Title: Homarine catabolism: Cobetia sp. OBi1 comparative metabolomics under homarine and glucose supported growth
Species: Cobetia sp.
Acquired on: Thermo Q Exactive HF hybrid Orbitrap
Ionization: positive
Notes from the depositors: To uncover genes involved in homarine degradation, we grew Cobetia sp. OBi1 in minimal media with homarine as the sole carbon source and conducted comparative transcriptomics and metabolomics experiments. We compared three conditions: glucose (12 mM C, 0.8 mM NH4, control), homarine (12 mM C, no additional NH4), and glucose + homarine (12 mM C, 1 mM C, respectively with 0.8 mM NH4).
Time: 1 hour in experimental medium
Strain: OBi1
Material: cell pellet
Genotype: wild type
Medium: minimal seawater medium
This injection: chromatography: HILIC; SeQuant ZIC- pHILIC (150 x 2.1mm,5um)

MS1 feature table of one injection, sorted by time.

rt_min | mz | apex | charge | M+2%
15.83 | 82.066 | 7.6e3 | - | -
15.87 | 101.108 | 2.3e4 | - | -
15.87 | 184.889 | 1.2e4 | - | -
15.87 | 144.102 | 8.0e3 | - | -
15.87 | 101.116 | 7.4e3 | - | -
15.89 | 185.165 | 7.9e3 | - | -
15.89 | 204.913 | 7.5e3 | - | -
15.96 | 134.101 | 8.2e3 | - | -
15.99 | 152.092 | 8.1e3 | - | -
15.99 | 536.166 | 7.7e3 | - | -
16.01 | 128.107 | 1.0e4 | - | -
16.01 | 159.157 | 7.5e3 | - | -
16.06 | 95.019 | 7.5e3 | - | -
16.14 | 162.907 | 1.5e4 | - | -
16.15 | 646.220 | 9.5e3 | - | -
16.15 | 219.048 | 8.1e3 | - | -
16.19 | 128.143 | 8.6e3 | - | -
16.19 | 191.164 | 8.3e3 | - | -
16.19 | 140.143 | 8.0e3 | - | -
16.19 | 77.039 | 7.4e3 | - | -
16.21 | 112.062 | 9.0e4 | - | -
16.21 | 122.071 | 5.8e4 | - | -
16.21 | 120.056 | 2.2e4 | - | -
16.21 | 159.077 | 2.1e4 | - | -
16.21 | 391.961 | 1.5e4 | - | -
16.21 | 85.051 | 1.3e4 | - | -
16.21 | 113.046 | 1.2e4 | - | -
16.21 | 120.081 | 1.0e4 | - | -
16.21 | 115.076 | 8.1e3 | - | -
16.21 | 150.091 | 8.0e3 | - | -
16.21 | 252.940 | 7.5e3 | - | -
16.23 | 469.938 | 1.1e4 | - | -
16.24 | 273.254 | 8.6e3 | - | -
16.24 | 183.161 | 8.3e3 | - | -
16.26 | 399.891 | 1.3e4 | - | -
16.26 | 139.050 | 9.6e3 | - | -
16.26 | 101.060 | 7.8e3 | - | -
16.28 | 265.112 | 4.1e4 | - | -
16.28 | 474.894 | 1.8e4 | - | -
16.28 | 478.865 | 1.1e4 | - | -
16.28 | 72.045 | 8.6e3 | - | -
16.28 | 71.050 | 8.4e3 | - | -
16.28 | 103.051 | 7.9e3 | - | -
16.28 | 456.883 | 7.8e3 | - | -
16.30 | 222.921 | 7.5e3 | - | -
16.31 | 75.094 | 1.2e4 | - | -
16.31 | 202.180 | 7.8e3 | - | -
16.33 | 422.869 | 9.5e3 | - | -
16.33 | 397.974 | 7.7e3 | - | -
16.35 | 611.144 | 9.3e3 | - | -
16.37 | 76.040 | 7.8e3 | - | -
16.37 | 132.077 | 7.8e3 | - | -
16.42 | 270.129 | 1.1e4 | - | -
16.42 | 198.944 | 9.0e3 | - | -
16.42 | 185.165 | 8.2e3 | - | -
16.42 | 188.128 | 8.1e3 | - | -
16.47 | 158.916 | 1.4e4 | - | -
16.47 | 198.008 | 7.8e3 | - | -
16.49 | 180.898 | 1.1e4 | - | -
16.49 | 145.097 | 7.7e3 | - | -
16.52 | 232.912 | 7.4e3 | - | -
16.54 | 535.189 | 1.8e4 | - | -
16.54 | 557.170 | 8.8e3 | - | -
16.54 | 416.862 | 7.7e3 | - | -
16.56 | 492.324 | 8.4e3 | - | -
16.56 | 324.077 | 7.8e3 | - | -
16.59 | 156.113 | 9.1e3 | - | -
16.65 | 103.051 | 8.6e3 | - | -
16.66 | 181.031 | 7.9e3 | - | -
16.68 | 139.087 | 9.3e3 | - | -
16.68 | 242.999 | 8.2e3 | - | -
16.70 | 397.974 | 7.6e3 | - | -
16.73 | 259.951 | 8.4e3 | - | -
16.75 | 115.087 | 6.1e4 | - | -
16.75 | 111.081 | 7.4e3 | - | -
16.77 | 400.888 | 4.1e4 | - | -
16.77 | 141.102 | 8.7e3 | - | -
16.77 | 254.939 | 8.2e3 | - | -
16.78 | 63.064 | 8.2e3 | - | -
16.78 | 131.082 | 7.5e3 | - | -
16.80 | 143.082 | 7.7e4 | - | -
16.80 | 159.077 | 1.6e4 | - | -
16.80 | 378.903 | 8.6e3 | - | -
16.85 | 111.064 | 7.7e3 | - | -
16.89 | 174.113 | 8.8e3 | - | -
16.90 | 175.108 | 1.9e4 | - | -
16.90 | 308.143 | 1.0e4 | - | -
16.90 | 112.112 | 9.9e3 | - | -
16.92 | 158.081 | 7.5e4 | - | -
16.92 | 140.071 | 1.8e4 | - | -
16.92 | 268.151 | 1.5e4 | - | -
16.92 | 290.171 | 8.1e3 | - | -
16.92 | 157.097 | 7.4e3 | - | -
16.94 | 268.163 | 8.3e4 | 1 | -
16.94 | 247.178 | 2.9e4 | - | -
16.94 | 290.145 | 2.6e4 | - | -
16.95 | 60.067 | 1.1e4 | - | -
16.95 | 256.264 | 7.4e3 | - | -
16.97 | 61.042 | 1.0e4 | - | -
16.99 | 161.129 | 7.5e4 | - | -
16.99 | 180.894 | 1.0e4 | - | -
16.99 | 185.165 | 8.4e3 | - | -
16.99 | 432.238 | 7.5e3 | - | -
17.01 | 96.056 | 7.8e4 | - | -
17.01 | 212.074 | 3.9e4 | - | -
17.01 | 69.045 | 3.8e4 | - | -
17.01 | 107.061 | 2.5e4 | - | -
17.01 | 113.046 | 1.9e4 | - | -
17.01 | 144.081 | 1.8e4 | - | -
17.01 | 134.097 | 1.6e4 | - | -
17.01 | 97.051 | 1.6e4 | - | -
17.01 | 216.095 | 1.3e4 | - | -
17.01 | 148.112 | 1.2e4 | - | -
17.01 | 140.143 | 1.0e4 | - | -
17.01 | 140.107 | 1.0e4 | - | -
17.01 | 70.041 | 9.5e3 | - | -
17.01 | 89.060 | 8.3e3 | - | -
17.01 | 128.082 | 7.4e3 | - | -
17.02 | 120.056 | 4.1e4 | - | -
17.02 | 272.143 | 3.6e4 | - | -
17.02 | 85.051 | 2.8e4 | - | -
17.02 | 106.066 | 2.1e4 | - | -
17.02 | 120.081 | 1.5e4 | - | -
17.02 | 210.058 | 1.5e4 | - | -
17.02 | 96.064 | 1.0e4 | - | -
17.02 | 121.051 | 1.0e4 | - | -
17.02 | 122.060 | 9.8e3 | - | -
17.02 | 126.103 | 9.3e3 | - | -
17.02 | 150.128 | 8.4e3 | - | -
17.02 | 126.128 | 8.3e3 | - | -
17.02 | 179.035 | 7.5e3 | - | -
17.04 | 144.102 | 2.9e4 | - | -
17.04 | 219.048 | 9.2e3 | - | -
17.04 | 82.066 | 8.6e3 | - | -
17.04 | 85.040 | 8.1e3 | - | -
17.06 | 114.559 | 1.0e4 | - | -
17.06 | 156.138 | 9.2e3 | - | -
17.06 | 108.045 | 8.3e3 | - | -
17.06 | 103.095 | 8.3e3 | - | -
17.06 | 220.170 | 7.6e3 | - | -
17.07 | 150.091 | 9.6e3 | - | -
17.07 | 77.039 | 8.2e3 | - | -
17.09 | 324.077 | 1.0e4 | - | -
17.09 | 115.050 | 8.6e3 | - | -
17.09 | 250.051 | 8.1e3 | - | -
17.09 | 188.128 | 8.1e3 | - | -
17.09 | 183.975 | 7.6e3 | - | -
17.11 | 184.075 | 8.1e3 | - | -
17.11 | 111.081 | 7.5e3 | - | -
17.14 | 95.069 | 7.4e3 | - | -
17.16 | 456.027 | 1.4e4 | - | -
17.16 | 170.027 | 9.9e3 | - | -
17.16 | 775.263 | 8.7e3 | - | -
17.16 | 797.245 | 8.5e3 | - | -
17.16 | 370.963 | 8.4e3 | - | -
17.16 | 126.092 | 7.7e3 | - | -
17.18 | 411.989 | 3.6e4 | - | -
17.18 | 382.877 | 1.2e4 | - | -
17.19 | 122.946 | 7.9e3 | - | -
17.23 | 139.087 | 7.5e3 | - | -
17.24 | 159.157 | 8.0e3 | - | -
17.24 | 261.121 | 7.8e3 | - | -
17.28 | 401.887 | 1.1e4 | - | -
17.28 | 397.974 | 9.4e3 | - | -
17.28 | 458.025 | 8.1e3 | - | -
17.28 | 129.957 | 7.7e3 | - | -
17.30 | 204.913 | 9.6e3 | - | -
17.30 | 209.154 | 9.4e3 | - | -
17.30 | 72.045 | 8.7e3 | - | -
17.30 | 167.107 | 7.4e3 | - | -
17.33 | 221.017 | 8.5e3 | - | -
17.33 | 221.024 | 7.3e3 | - | -
17.37 | 286.249 | 1.1e4 | - | -
17.38 | 171.084 | 9.0e3 | - | -
17.40 | 179.990 | 7.6e3 | - | -
17.43 | 422.869 | 8.4e3 | - | -
17.45 | 189.135 | 1.7e4 | - | -
17.45 | 664.231 | 1.4e4 | - | -
17.45 | 180.904 | 1.0e4 | - | -
17.45 | 123.081 | 9.4e3 | - | -
17.45 | 115.076 | 7.9e3 | - | -
17.45 | 402.884 | 7.4e3 | - | -
17.47 | 131.163 | 8.6e3 | - | -
17.47 | 223.945 | 7.6e3 | - | -
17.49 | 222.921 | 8.2e3 | - | -
17.49 | 171.138 | 7.8e3 | - | -
17.50 | 224.946 | 9.7e3 | - | -
17.52 | 137.980 | 8.1e3 | - | -
17.54 | 273.254 | 8.5e3 | - | -
17.56 | 180.109 | 1.1e4 | - | -
17.56 | 250.942 | 1.0e4 | - | -
17.56 | 252.940 | 9.8e3 | - | -
17.56 | 318.028 | 8.0e3 | - | -
17.56 | 141.102 | 7.5e3 | - | -
17.56 | 159.157 | 7.3e3 | - | -
17.56 | 167.068 | 7.3e3 | - | -
17.59 | 257.933 | 7.9e4 | - | -
17.59 | 262.888 | 3.5e4 | - | -
17.59 | 209.013 | 2.2e4 | - | -
17.59 | 284.870 | 2.0e4 | - | -
17.59 | 279.915 | 1.4e4 | - | -
17.61 | 274.959 | 1.6e4 | - | -
17.63 | 279.159 | 8.2e3 | - | -
17.63 | 274.936 | 7.9e3 | - | -
17.63 | 221.024 | 7.6e3 | - | -
17.66 | 129.957 | 7.7e3 | - | -
17.70 | 159.077 | 7.5e3 | - | -
17.78 | 139.058 | 8.3e3 | - | -
17.80 | 137.980 | 7.6e3 | - | -
17.82 | 261.121 | 8.6e3 | - | -
17.82 | 188.128 | 8.1e3 | - | -
17.84 | 214.984 | 2.8e4 | - | -
17.84 | 249.961 | 8.9e3 | - | -
17.84 | 112.040 | 7.3e3 | - | -
17.85 | 202.927 | 7.4e3 | - | -
17.91 | 202.964 | 1.6e4 | - | -
18.01 | 246.890 | 7.5e3 | - | -
18.03 | 290.975 | 1.2e4 | - | -
18.05 | 166.966 | 1.4e4 | - | -
18.07 | 186.953 | 6.7e4 | - | -
18.07 | 164.971 | 2.7e4 | - | -
18.07 | 210.930 | 1.9e4 | - | -
18.07 | 183.010 | 1.6e4 | - | -
18.07 | 216.979 | 1.1e4 | - | -
18.07 | 292.908 | 8.3e3 | - | -
18.07 | 198.944 | 7.3e3 | - | -
18.09 | 169.002 | 1.2e4 | - | -
18.12 | 141.983 | 2.0e4 | - | -
18.12 | 210.029 | 1.1e4 | - | -
18.14 | 178.986 | 7.4e4 | - | -
18.14 | 169.095 | 3.9e4 | - | -
18.14 | 188.948 | 2.7e4 | - | -
18.14 | 103.051 | 8.8e3 | - | -
18.16 | 139.988 | 4.9e4 | - | -
18.16 | 208.935 | 4.3e4 | - | -
18.16 | 156.991 | 3.9e4 | - | -
18.16 | 200.968 | 3.3e4 | - | -
18.16 | 180.982 | 3.2e4 | - | -
18.16 | 209.075 | 2.0e4 | - | -
18.16 | 158.986 | 1.4e4 | - | -
18.16 | 196.013 | 1.0e4 | - | -
18.16 | 198.017 | 9.7e3 | - | -
18.16 | 246.243 | 9.3e3 | - | -
18.16 | 268.993 | 7.8e3 | - | -
18.17 | 84.081 | 9.0e4 | 1 | -
18.17 | 191.077 | 6.0e4 | - | -
18.17 | 207.018 | 5.6e4 | - | -
18.17 | 194.997 | 2.7e4 | - | -
18.17 | 183.993 | 1.2e4 | - | -
18.17 | 251.135 | 1.1e4 | - | -
18.17 | 114.559 | 1.0e4 | - | -
18.17 | 126.103 | 8.1e3 | - | -
18.17 | 120.081 | 7.9e3 | - | -
18.19 | 181.015 | 3.4e4 | - | -
18.19 | 120.056 | 1.9e4 | - | -
18.19 | 106.065 | 1.4e4 | - | -
18.19 | 209.154 | 9.0e3 | - | -
18.19 | 167.107 | 7.8e3 | - | -
18.22 | 249.067 | 1.3e4 | - | -
18.22 | 185.165 | 8.8e3 | - | -
18.22 | 210.109 | 8.7e3 | - | -
18.24 | 231.069 | 1.9e4 | - | -
18.24 | 259.951 | 9.4e3 | - | -
18.24 | 113.060 | 7.7e3 | - | -
18.26 | 224.908 | 1.2e4 | - | -
18.26 | 232.912 | 1.1e4 | - | -
18.28 | 224.100 | 7.7e3 | - | -
18.29 | 438.842 | 9.4e3 | - | -
18.29 | 171.138 | 7.5e3 | - | -
18.31 | 193.002 | 6.5e4 | - | -
18.31 | 230.916 | 2.5e4 | - | -
18.33 | 148.112 | 8.4e3 | - | -
18.36 | 222.950 | 1.6e4 | - | -
18.38 | 246.890 | 7.4e3 | - | -
18.42 | 181.997 | 2.6e4 | - | -
18.42 | 219.989 | 9.4e3 | - | -
18.42 | 226.904 | 7.5e3 | - | -
18.43 | 178.058 | 8.1e3 | - | -
18.43 | 373.946 | 8.0e3 | - | -
18.43 | 61.068 | 7.7e3 | - | -
18.43 | 246.243 | 7.5e3 | - | -
18.43 | 113.060 | 7.4e3 | - | -
18.56 | 148.112 | 9.3e3 | - | -
18.56 | 431.014 | 7.4e3 | - | -
18.59 | 536.165 | 7.3e3 | - | -
18.61 | 184.075 | 9.9e3 | - | -
18.63 | 382.877 | 9.0e3 | - | -
18.63 | 129.957 | 8.6e3 | - | -
18.63 | 158.922 | 7.6e3 | - | -
18.66 | 174.113 | 9.2e3 | - | -
18.70 | 113.060 | 7.3e3 | - | -
18.72 | 185.165 | 8.2e3 | - | -
18.72 | 219.048 | 8.0e3 | - | -
18.72 | 189.135 | 7.5e3 | - | -
18.73 | 179.064 | 1.0e4 | - | -
18.73 | 221.023 | 9.5e3 | - | -
18.73 | 166.071 | 8.8e3 | - | -
18.75 | 98.080 | 9.4e3 | - | -
18.75 | 167.068 | 7.8e3 | - | -
18.75 | 77.039 | 7.5e3 | - | -
18.78 | 214.180 | 8.0e3 | - | -
18.84 | 113.060 | 8.1e3 | - | -
18.85 | 296.918 | 8.4e3 | - | -
18.85 | 66.035 | 8.1e3 | - | -
18.85 | 223.945 | 7.3e3 | - | -
18.90 | 158.092 | 1.7e4 | - | -
18.90 | 95.044 | 9.3e3 | - | -
18.90 | 438.842 | 8.1e3 | - | -
18.92 | 237.081 | 8.7e3 | - | -
18.94 | 197.101 | 5.9e4 | - | -
18.94 | 219.083 | 2.5e4 | - | -
18.94 | 111.081 | 8.7e3 | - | -
18.97 | 229.091 | 6.6e4 | - | -
18.97 | 184.130 | 6.2e4 | - | -
18.97 | 130.098 | 3.1e4 | - | -
18.97 | 127.098 | 1.1e4 | - | -
18.99 | 122.085 | 4.0e4 | - | -
18.99 | 176.116 | 2.6e4 | - | -
18.99 | 187.131 | 2.1e4 | - | -
18.99 | 269.084 | 1.4e4 | - | -
18.99 | 223.083 | 1.1e4 | - | -
18.99 | 181.031 | 1.1e4 | - | -
18.99 | 238.115 | 1.1e4 | - | -
18.99 | 114.103 | 8.0e3 | - | -
19.01 | 248.123 | 2.7e4 | - | -
19.01 | 75.076 | 1.1e4 | - | -
19.01 | 244.024 | 7.5e3 | - | -
19.02 | 123.081 | 9.4e3 | - | -
19.04 | 138.105 | 6.5e4 | - | -
19.04 | 167.104 | 3.1e4 | - | -
19.04 | 136.103 | 2.0e4 | - | -
19.04 | 287.082 | 9.1e3 | - | -
19.06 | 247.089 | 2.3e4 | - | -
19.06 | 242.999 | 8.7e3 | - | -
19.06 | 165.091 | 7.7e3 | - | -
19.06 | 122.547 | 7.6e3 | - | -
19.06 | 210.028 | 7.5e3 | - | -
19.07 | 245.065 | 9.7e3 | - | -
19.09 | 186.133 | 9.1e3 | - | -
19.09 | 229.117 | 8.8e3 | - | -
19.09 | 223.945 | 8.7e3 | - | -
19.11 | 147.977 | 8.8e3 | - | -
19.14 | 106.065 | 1.1e4 | - | -
19.16 | 96.056 | 3.1e4 | - | -
19.16 | 66.034 | 7.5e3 | - | -
19.19 | 139.050 | 1.0e4 | - | -
19.19 | 114.055 | 8.3e3 | - | -
19.19 | 422.869 | 7.5e3 | - | -
19.21 | 179.035 | 1.3e4 | - | -
19.21 | 180.894 | 8.7e3 | - | -
19.21 | 140.107 | 7.8e3 | - | -
19.23 | 148.112 | 1.0e4 | - | -
19.23 | 60.067 | 8.8e3 | - | -
19.23 | 61.061 | 8.2e3 | - | -
19.23 | 124.076 | 7.5e3 | - | -
19.23 | 120.081 | 7.4e3 | - | -
19.24 | 176.962 | 8.6e3 | - | -
19.24 | 370.963 | 7.6e3 | - | -
19.28 | 413.988 | 1.8e4 | - | -
19.30 | 324.077 | 8.3e3 | - | -
19.30 | 318.028 | 7.8e3 | - | -
19.30 | 158.118 | 7.3e3 | - | -
19.31 | 220.133 | 9.2e3 | - | -
19.33 | 429.016 | 1.5e4 | - | -
19.33 | 401.887 | 9.0e3 | - | -
19.33 | 185.165 | 7.7e3 | - | -
19.35 | 156.138 | 8.1e3 | - | -
19.36 | 140.143 | 8.0e3 | - | -
19.38 | 279.159 | 8.1e3 | - | -
19.42 | 114.559 | 9.9e3 | - | -
19.42 | 187.978 | 7.4e3 | - | -
19.43 | 402.884 | 8.1e3 | - | -
19.43 | 536.166 | 7.5e3 | - | -
19.47 | 195.974 | 9.2e3 | - | -
19.52 | 156.102 | 7.4e3 | - | -
19.71 | 198.017 | 7.8e3 | - | -
19.71 | 151.097 | 7.5e3 | - | -
19.73 | 106.065 | 1.1e4 | - | -
19.73 | 120.081 | 9.2e3 | - | -
19.75 | 85.051 | 1.1e4 | - | -
19.76 | 447.347 | 3.2e4 | - | -
19.76 | 230.085 | 1.1e4 | - | -
19.76 | 279.159 | 8.5e3 | - | -
19.76 | 122.060 | 7.9e3 | - | -
19.76 | 343.295 | 7.7e3 | - | -
19.78 | 143.082 | 3.9e4 | - | -
19.80 | 77.039 | 8.5e3 | - | -
19.82 | 148.112 | 8.9e3 | - | -
19.82 | 150.091 | 8.1e3 | - | -
19.87 | 165.063 | 7.9e3 | - | -
19.92 | 139.087 | 8.1e3 | - | -
19.95 | 180.109 | 9.1e3 | - | -
19.95 | 229.072 | 7.8e3 | - | -
20.01 | 258.916 | 9.8e3 | - | -
20.03 | 318.028 | 8.8e3 | - | -
20.04 | 183.965 | 7.9e3 | - | -
20.06 | 202.933 | 7.7e3 | - | -
20.06 | 316.044 | 7.5e3 | - | -
20.08 | 72.045 | 8.1e3 | - | -
20.10 | 124.059 | 1.2e4 | - | -
